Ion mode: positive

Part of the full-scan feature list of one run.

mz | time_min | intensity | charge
112.954 | 0.57 | 1.2e1 | -
107.950 | 0.57 | 1.1e1 | -
118.945 | 0.60 | 1.6e1 | -
258.886 | 0.61 | 1.0e1 | -
114.967 | 0.63 | 1.1e1 | -
195.915 | 0.63 | 9.1e0 | -
112.113 | 0.67 | 1.3e1 | -
129.141 | 0.69 | 1.3e1 | -
786.818 | 0.70 | 3.1e1 | -
115.992 | 0.70 | 2.8e1 | -
867.834 | 0.70 | 2.2e1 | -
568.850 | 0.70 | 2.1e1 | -
336.924 | 0.70 | 1.4e1 | -
611.886 | 0.71 | 3.7e1 | -
475.779 | 0.71 | 3.6e1 | -
271.950 | 0.71 | 3.6e1 | -
285.893 | 0.71 | 3.3e1 | -
297.944 | 0.71 | 2.9e1 | -
156.017 | 0.71 | 2.6e1 | -
903.786 | 0.71 | 2.5e1 | -
753.858 | 0.71 | 2.5e1 | -
752.862 | 0.71 | 2.3e1 | -
725.866 | 0.71 | 2.0e1 | -
789.779 | 0.71 | 2.0e1 | -
897.788 | 0.71 | 1.6e1 | -
614.872 | 0.72 | 4.9e1 | -
645.835 | 0.72 | 4.7e1 | -
757.825 | 0.72 | 4.7e1 | -
443.873 | 0.72 | 4.5e1 | -
105.005 | 0.72 | 4.4e1 | -
496.910 | 0.72 | 4.3e1 | -
330.856 | 0.72 | 3.7e1 | -
675.808 | 0.72 | 3.6e1 | -
785.811 | 0.72 | 3.2e1 | -
233.924 | 0.72 | 2.8e1 | -
224.904 | 0.72 | 2.2e1 | -
153.033 | 0.72 | 1.9e1 | -
816.775 | 0.72 | 1.7e1 | -
227.984 | 0.72 | 1.7e1 | -
474.835 | 0.72 | 1.7e1 | -
